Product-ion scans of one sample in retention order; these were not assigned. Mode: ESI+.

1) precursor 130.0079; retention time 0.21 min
• (78.9972, 12.4)
• (84.0445, 5.9)
• (87.0041, 9.3)
• (88.9526, 14.8)
• (97.0076, 100.0)
• (102.0219, 12.9)
• (106.0040, 5.1)
• (107.0008, 11.8)
• (120.0236, 25.4)
• (120.0325, 5.0)

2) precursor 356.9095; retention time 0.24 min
• (90.9766, 100.0)
• (220.9347, 60.1)
• (288.9216, 21.8)
• (320.8591, 2.4)

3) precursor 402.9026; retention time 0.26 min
• (80.9480, 40.8)
• (82.9449, 30.9)
• (90.9767, 100.0)
• (216.9238, 3.9)
• (220.9345, 35.5)
• (232.9287, 6.5)
• (250.9396, 3.7)
• (284.9373, 5.1)
• (288.9208, 5.1)
• (334.9151, 13.4)

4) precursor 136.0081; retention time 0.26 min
• (76.9284, 5.3)
• (84.9598, 75.6)
• (97.0076, 14.6)
• (99.0033, 15.5)
• (100.0243, 6.6)
• (102.9703, 19.5)
• (113.0189, 39.9)
• (120.9808, 9.4)
• (122.0193, 100.0)
• (128.0193, 20.5)

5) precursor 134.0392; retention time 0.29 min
• (74.9311, 21.2)
• (78.9971, 6.9)
• (84.9598, 51.5)
• (97.0076, 44.4)
• (102.0131, 6.4)
• (102.9702, 11.7)
• (111.0232, 71.9)
• (120.0236, 100.0)
• (120.9810, 7.0)
• (134.0392, 36.7)

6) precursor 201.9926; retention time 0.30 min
• (80.9482, 22.7)
• (97.0077, 64.8)
• (101.9498, 30.3)
• (119.9607, 24.7)
• (130.0081, 71.0)
• (131.9743, 29.3)
• (148.0185, 100.0)
• (160.9873, 23.3)
• (161.0018, 23.0)
• (189.0007, 24.6)

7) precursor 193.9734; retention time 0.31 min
• (58.0656, 27.7)
• (84.9598, 29.0)
• (107.9596, 65.7)
• (108.9613, 28.0)
• (109.9587, 35.0)
• (130.0169, 27.3)
• (135.0442, 100.0)
• (141.9703, 24.7)
• (170.9730, 34.7)
• (189.0008, 27.9)

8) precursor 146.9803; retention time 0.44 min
• (64.9276, 17.7)
• (84.9598, 10.4)
• (88.9528, 24.0)
• (97.0075, 17.5)
• (122.0191, 10.1)
• (123.9645, 100.0)
• (124.0150, 46.8)
• (130.0079, 7.6)
• (132.9641, 7.6)
• (141.9699, 14.3)

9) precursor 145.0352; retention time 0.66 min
• (56.9653, 2.7)
• (62.9294, 2.6)
• (84.9598, 100.0)
• (85.9631, 2.9)
• (97.0077, 5.3)
• (99.0440, 5.7)
• (102.9702, 24.9)
• (120.9808, 10.7)
• (121.9662, 16.7)
• (122.0192, 62.9)

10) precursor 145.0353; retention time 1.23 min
• (56.9653, 3.9)
• (84.9599, 100.0)
• (85.9631, 2.3)
• (97.0078, 5.3)
• (99.0442, 6.5)
• (102.9703, 25.0)
• (120.9809, 11.5)
• (121.9662, 9.2)
• (122.0193, 71.8)

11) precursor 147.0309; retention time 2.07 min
• (64.9277, 13.0)
• (84.9600, 24.4)
• (88.9526, 54.5)
• (97.0076, 38.1)
• (122.0191, 22.2)
• (123.0227, 15.0)
• (123.9645, 75.0)
• (124.0150, 100.0)
• (130.0078, 6.2)
• (142.0259, 15.8)

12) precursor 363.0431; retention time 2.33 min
• (84.9598, 5.5)
• (180.0445, 6.9)
• (208.0394, 22.4)
• (226.0501, 13.0)
• (317.0378, 7.2)
• (335.0479, 30.5)
• (344.0523, 5.5)
• (353.0593, 100.0)
• (354.0622, 9.9)
• (363.0435, 49.6)

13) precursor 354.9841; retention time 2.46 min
• (58.9955, 3.4)
• (91.8994, 2.4)
• (231.9948, 3.7)
• (247.1911, 2.4)
• (272.0009, 8.8)
• (290.0117, 12.5)
• (326.9904, 12.6)
• (345.0001, 100.0)
• (345.0412, 4.2)
• (346.0025, 5.1)

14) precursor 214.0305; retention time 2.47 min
• (84.9599, 91.6)
• (88.0757, 100.0)
• (123.9791, 23.9)
• (149.9405, 25.8)
• (150.0284, 29.5)
• (156.0112, 43.4)
• (176.9384, 83.9)
• (182.0093, 22.7)
• (189.9961, 79.5)
• (199.7823, 22.6)

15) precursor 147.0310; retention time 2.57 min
• (64.9277, 16.6)
• (84.9598, 17.2)
• (88.9528, 34.9)
• (97.0078, 27.5)
• (105.9542, 5.1)
• (122.0193, 22.2)
• (123.0226, 11.3)
• (123.9644, 94.2)
• (124.0150, 100.0)
• (142.0258, 16.3)

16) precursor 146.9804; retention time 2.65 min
• (64.9277, 15.1)
• (84.9598, 25.1)
• (88.9528, 24.4)
• (97.0078, 17.3)
• (120.0235, 5.7)
• (122.0191, 22.1)
• (123.0227, 12.8)
• (123.9644, 85.3)
• (124.0149, 100.0)
• (142.0255, 14.1)

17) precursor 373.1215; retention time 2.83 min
• (72.0811, 84.6)
• (89.1073, 100.0)
• (156.0108, 13.5)
• (223.9383, 7.7)

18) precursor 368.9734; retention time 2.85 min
• (176.8633, 7.6)
• (328.9876, 7.0)
• (345.0008, 7.2)
• (358.9895, 100.0)

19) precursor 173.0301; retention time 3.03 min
• (99.0033, 9.3)
• (107.9505, 4.4)
• (122.0193, 63.6)
• (125.9610, 6.0)
• (130.9663, 8.4)
• (132.0036, 19.6)
• (148.9771, 20.2)
• (149.9406, 5.1)
• (150.0143, 100.0)

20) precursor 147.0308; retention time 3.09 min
• (64.9278, 13.9)
• (84.9597, 27.7)
• (88.9525, 19.9)
• (92.0182, 9.6)
• (97.0077, 17.3)
• (105.9537, 8.8)
• (122.0192, 20.1)
• (123.9644, 100.0)
• (124.0149, 83.3)
• (142.0253, 9.7)

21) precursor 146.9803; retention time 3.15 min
• (64.9276, 19.5)
• (83.0130, 8.8)
• (84.9597, 20.0)
• (88.9528, 17.3)
• (97.0076, 16.7)
• (105.9540, 9.2)
• (122.0193, 12.9)
• (123.9644, 100.0)
• (124.0150, 77.6)
• (142.0253, 8.8)

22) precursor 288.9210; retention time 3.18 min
• (84.9597, 3.8)
• (90.9766, 100.0)
• (92.0500, 4.0)
• (108.0444, 13.3)
• (109.0481, 5.0)
• (156.0117, 13.9)
• (157.0147, 20.5)
• (158.0070, 22.9)
• (220.9350, 22.3)
• (237.9081, 5.3)

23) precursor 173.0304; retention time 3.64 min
• (97.0078, 3.7)
• (99.0034, 10.6)
• (107.9504, 3.5)
• (122.0194, 67.3)
• (125.9613, 3.4)
• (130.9663, 6.1)
• (132.0037, 19.2)
• (148.9773, 12.8)
• (149.9404, 3.7)
• (150.0143, 100.0)

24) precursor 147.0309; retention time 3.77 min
• (64.9277, 15.6)
• (84.9600, 13.3)
• (88.9530, 15.9)
• (92.0180, 3.8)
• (97.0076, 7.6)
• (105.9540, 8.2)
• (122.0193, 11.0)
• (123.9645, 100.0)
• (124.0151, 71.2)
• (142.0257, 9.4)

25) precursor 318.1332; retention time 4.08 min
• (66.9398, 6.8)
• (80.0230, 6.3)
• (105.9140, 6.8)
• (228.1041, 10.9)
• (271.2315, 7.8)
• (272.0923, 28.0)
• (290.1010, 100.0)
• (318.1338, 14.3)

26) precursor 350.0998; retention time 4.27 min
• (60.8872, 1.7)
• (81.9502, 1.9)
• (90.9767, 24.2)
• (154.9186, 1.9)
• (165.1299, 1.9)
• (220.9335, 2.5)
• (232.9278, 3.5)
• (350.1002, 100.0)

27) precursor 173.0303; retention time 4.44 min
• (99.0033, 11.9)
• (122.0193, 69.8)
• (125.9613, 3.3)
• (130.9670, 6.0)
• (132.0036, 21.1)
• (148.9773, 10.6)
• (149.9410, 3.4)
• (150.0143, 100.0)

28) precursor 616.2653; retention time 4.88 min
• (268.0965, 100.0)
• (269.0995, 7.5)
• (286.1070, 55.8)
• (287.1113, 5.8)
• (300.1226, 34.0)
• (301.1249, 3.4)

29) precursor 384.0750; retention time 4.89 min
• (61.9091, 2.5)
• (141.8647, 2.4)
• (298.0761, 2.9)
• (316.0847, 27.0)
• (328.0866, 13.0)
• (334.0953, 3.7)
• (346.0970, 14.6)
• (384.0756, 100.0)

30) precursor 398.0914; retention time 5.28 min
• (298.0740, 9.2)
• (316.0854, 66.1)
• (317.0884, 4.8)
• (328.0853, 6.4)
• (334.0960, 22.7)
• (346.0960, 6.3)
• (360.0755, 5.7)
• (370.0600, 10.7)
• (388.0698, 3.3)
• (398.0913, 100.0)

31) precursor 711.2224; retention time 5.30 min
• (316.0854, 15.5)
• (328.0850, 2.5)
• (334.0960, 4.8)
• (346.0958, 2.1)
• (370.0601, 5.5)
• (398.0913, 100.0)
• (399.0944, 9.9)
• (416.1017, 30.4)
• (417.1050, 3.1)

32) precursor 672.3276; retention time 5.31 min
• (268.0966, 100.0)
• (269.0998, 9.2)
• (286.1069, 52.1)
• (287.1101, 4.2)
• (314.1380, 45.2)
• (315.1413, 3.6)

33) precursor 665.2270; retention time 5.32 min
• (336.1204, 26.8)
• (337.1233, 5.1)
• (352.0937, 100.0)
• (353.0977, 12.0)

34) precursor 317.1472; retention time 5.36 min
• (268.0965, 11.2)
• (269.0998, 22.7)
• (270.1024, 100.0)
• (271.1049, 20.2)
• (286.1068, 6.6)
• (287.1101, 13.0)
• (288.1127, 58.7)
• (289.1153, 11.8)

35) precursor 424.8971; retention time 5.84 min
• (90.9767, 100.0)
• (116.0584, 4.1)
• (201.8723, 3.8)
• (220.9350, 62.5)
• (241.7280, 5.5)
• (288.9219, 21.2)

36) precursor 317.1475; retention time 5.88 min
• (88.0755, 2.1)
• (268.0968, 10.5)
• (269.1005, 22.6)
• (270.1024, 100.0)
• (271.1057, 19.9)
• (286.1069, 5.6)
• (287.1110, 14.0)
• (288.1131, 62.5)
• (289.1146, 11.0)

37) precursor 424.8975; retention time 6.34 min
• (69.0360, 2.9)
• (90.9767, 100.0)
• (220.9350, 69.2)
• (288.9225, 39.6)

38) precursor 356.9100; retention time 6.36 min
• (64.9778, 2.2)
• (90.9767, 100.0)
• (147.9122, 2.0)
• (158.9643, 3.0)
• (220.9347, 51.4)
• (288.9224, 18.0)

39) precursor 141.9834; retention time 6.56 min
• (56.9653, 8.1)
• (70.0129, 13.9)
• (72.9375, 2.8)
• (79.0182, 100.0)
• (88.0233, 62.5)
• (97.0285, 3.1)
• (113.9638, 5.8)
• (118.9675, 4.7)
• (131.9744, 2.8)

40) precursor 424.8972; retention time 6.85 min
• (90.9768, 100.0)
• (91.0284, 4.2)
• (142.9179, 4.5)
• (185.8385, 3.9)
• (198.0331, 3.7)
• (220.9352, 60.4)
• (288.9211, 24.6)

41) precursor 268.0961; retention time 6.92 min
• (81.9766, 5.3)
• (90.9767, 33.3)
• (110.0402, 7.0)
• (136.0620, 5.8)
• (184.0388, 5.7)
• (207.9650, 6.4)
• (220.9056, 11.5)
• (221.9064, 13.0)
• (259.1045, 5.4)
• (268.0967, 100.0)

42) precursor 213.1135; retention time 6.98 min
• (63.8944, 4.2)
• (72.9021, 4.9)
• (83.0220, 7.5)
• (88.0758, 51.1)
• (88.9530, 5.9)
• (131.9300, 7.0)
• (149.9407, 11.1)
• (155.9747, 5.2)
• (213.1135, 100.0)

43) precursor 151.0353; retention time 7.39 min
• (78.9990, 8.9)
• (87.0042, 35.8)
• (88.0044, 100.0)
• (97.0096, 86.4)
• (111.0203, 25.8)
• (113.9637, 11.9)
• (115.9642, 22.9)
• (128.0192, 14.6)
• (133.9747, 15.8)
• (138.9803, 13.0)

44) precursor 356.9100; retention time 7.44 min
• (80.9479, 4.2)
• (90.9767, 100.0)
• (115.9646, 5.0)
• (140.1234, 4.1)
• (184.0725, 6.5)
• (184.8889, 4.2)
• (204.1331, 3.8)
• (220.9353, 54.3)
• (288.9218, 22.8)
• (305.2961, 4.0)

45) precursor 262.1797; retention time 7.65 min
• (58.0656, 20.3)
• (67.9969, 4.4)
• (80.9481, 5.6)
• (90.9767, 100.0)
• (161.8115, 4.1)
• (262.1802, 77.8)

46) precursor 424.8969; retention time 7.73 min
• (68.4575, 4.9)
• (78.8460, 4.6)
• (90.9767, 100.0)
• (97.3857, 6.9)
• (119.3531, 5.1)
• (132.5822, 5.5)
• (158.7762, 5.8)
• (220.9348, 62.6)
• (240.6005, 5.6)
• (288.9212, 37.0)

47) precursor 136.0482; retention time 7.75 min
• (51.0713, 40.2)
• (57.0684, 37.7)
• (71.0296, 43.1)
• (91.0538, 55.8)
• (95.0605, 42.9)
• (136.0487, 100.0)

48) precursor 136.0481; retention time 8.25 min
• (59.9085, 35.1)
• (109.0760, 100.0)
• (114.0318, 40.2)

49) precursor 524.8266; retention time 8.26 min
• (89.9391, 3.4)
• (90.9768, 8.2)
• (184.8889, 100.0)
• (252.8763, 64.6)
• (320.8631, 33.8)
• (335.9051, 4.4)

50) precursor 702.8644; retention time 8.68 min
• (83.0858, 2.3)
• (86.0966, 7.9)
• (90.9766, 15.6)
• (158.9643, 17.4)
• (184.0734, 100.0)
• (226.9515, 36.8)
• (339.2899, 10.6)
• (340.2915, 2.2)
• (362.9263, 2.6)
• (364.2608, 2.7)

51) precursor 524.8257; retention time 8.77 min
• (77.9952, 3.2)
• (126.8454, 3.4)
• (184.8890, 100.0)
• (185.8892, 6.6)
• (252.8764, 73.3)
• (320.8642, 34.3)

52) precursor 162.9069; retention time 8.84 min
• (67.9580, 66.6)
• (84.0446, 95.6)
• (118.0520, 100.0)

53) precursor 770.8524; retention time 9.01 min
• (90.9769, 47.1)
• (158.9639, 49.3)
• (184.0732, 78.5)
• (218.1540, 7.0)
• (218.1765, 7.9)
• (226.9516, 100.0)
• (362.9248, 11.4)
• (402.1502, 7.3)
• (606.1924, 7.0)
• (720.6815, 6.9)

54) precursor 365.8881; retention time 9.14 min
• (50.9383, 5.1)
• (62.9822, 31.0)
• (90.9768, 27.9)
• (120.8319, 7.2)
• (129.9878, 100.0)
• (184.8895, 44.0)

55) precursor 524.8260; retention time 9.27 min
• (71.0106, 5.0)
• (75.0499, 5.0)
• (89.9676, 5.7)
• (102.9534, 5.0)
• (184.8891, 100.0)
• (201.0238, 6.4)
• (252.8767, 67.9)
• (320.8637, 32.6)
• (496.2151, 7.2)
